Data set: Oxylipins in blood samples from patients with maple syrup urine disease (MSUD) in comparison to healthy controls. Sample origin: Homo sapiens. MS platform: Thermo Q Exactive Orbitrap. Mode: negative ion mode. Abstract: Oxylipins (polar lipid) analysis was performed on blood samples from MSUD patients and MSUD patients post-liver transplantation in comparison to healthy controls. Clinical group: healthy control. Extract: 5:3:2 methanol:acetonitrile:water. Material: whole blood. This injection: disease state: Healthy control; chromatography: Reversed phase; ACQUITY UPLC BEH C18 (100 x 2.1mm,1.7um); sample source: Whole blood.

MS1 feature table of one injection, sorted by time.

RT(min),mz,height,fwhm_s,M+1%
0.70,224.061,2.9e5,4,-
0.70,267.073,2.8e5,9,-
0.70,750.336,2.8e5,2,-
0.70,790.324,2.7e5,2,-
0.70,718.388,2.7e5,2,-
0.70,360.752,2.4e5,5,-
0.70,264.058,2.2e5,4,-
0.70,644.653,2.2e5,2,-
0.70,292.927,2.1e5,2,-
0.70,588.495,2.1e5,2,-
0.70,238.025,2.0e5,2,-
0.70,420.661,2.0e5,2,-
0.70,419.963,1.9e5,4,-
0.70,317.890,1.8e5,2,-
0.71,217.047,5.6e5,5,-
0.71,290.963,4.9e5,5,-
0.71,272.992,4.4e5,3,-
0.71,241.960,4.2e5,5,-
0.71,494.594,4.0e5,3,-
0.71,117.018,3.7e5,5,-
0.71,362.749,3.4e5,5,-
0.71,630.675,3.1e5,3,-
0.71,125.017,2.8e5,6,-
0.71,628.678,2.8e5,2,-
0.71,204.994,2.6e5,4,-
0.71,646.650,2.4e5,3,-
0.71,130.050,2.4e5,8,-
0.71,320.062,2.3e5,4,-
0.71,342.735,2.2e5,4,-
0.71,212.002,2.1e5,3,-
0.71,632.673,2.1e5,2,-
0.71,403.988,2.1e5,4,-
0.71,704.608,1.8e5,2,-
0.71,344.732,1.7e5,2,-
0.71,648.647,1.5e5,2,-
0.71,395.096,5.9e5,4,-
0.71,364.895,5.4e5,5,-
0.71,279.039,5.2e5,5,-
0.71,362.898,5.2e5,4,-
0.71,174.088,5.1e5,7,-
0.71,288.120,4.1e5,7,-
0.71,377.086,3.6e5,9,-
0.71,224.979,3.6e5,4,-
0.71,346.924,3.5e5,4,-
0.71,348.921,3.3e5,4,-
0.71,217.018,2.6e5,5,-
0.71,380.721,2.4e5,5,-
0.71,197.067,2.3e5,4,-
0.71,181.965,2.2e5,4,-
0.71,281.036,2.1e5,4,-
0.71,305.064,2.0e5,2,-
0.71,188.986,1.9e5,3,-
0.71,219.045,1.8e5,3,-
0.71,350.918,1.4e5,2,-
0.72,258.057,5.5e5,4,-
0.72,191.055,4.4e5,8,-
0.72,243.062,3.9e5,7,-
0.72,305.045,3.6e5,3,-
0.72,292.073,3.5e5,7,-
0.72,418.113,3.4e5,5,-
0.72,218.103,3.1e5,3,-
0.72,366.892,2.4e5,4,-
0.72,173.008,2.3e5,1,-
0.72,551.816,2.1e5,4,-
0.72,397.093,2.1e5,3,-
0.72,326.110,2.0e5,4,-
0.72,130.943,1.9e5,4,-
0.72,177.859,5.4e5,4,-
0.72,129.018,4.8e5,7,-
0.72,168.017,4.7e5,5,-
0.72,272.089,4.6e5,8,-
0.72,117.927,3.9e5,7,-
0.72,242.080,3.6e5,6,-
0.72,244.835,3.5e5,6,-
0.72,105.018,3.2e5,5,-
0.72,134.046,3.0e5,10,-
0.72,179.859,2.8e5,4,-
0.72,302.793,2.7e5,7,-
0.72,182.856,2.3e5,3,-
0.72,230.857,2.2e5,4,-
0.72,364.746,2.0e5,3,-
0.72,294.070,1.8e5,2,-
0.72,162.892,1.6e5,7,-
0.73,178.858,4.7e5,5,-
0.73,174.860,4.0e5,5,-
0.73,176.858,3.1e5,4,-
0.73,320.764,2.3e5,6,-
0.73,182.860,2.3e5,5,-
0.73,187.072,1.6e5,6,-
0.73,193.034,1.5e5,4,-
0.73,406.996,1.5e5,5,-
0.73,491.860,3.1e5,4,-
0.73,164.835,2.8e5,3,-
0.73,687.057,2.4e5,3,-
0.73,318.768,2.1e5,3,-
0.73,549.819,1.9e5,4,-
0.73,206.850,1.8e5,5,-
0.73,110.984,1.4e5,4,-
0.73,363.080,1.3e5,3,-
0.73,376.841,1.2e5,5,-
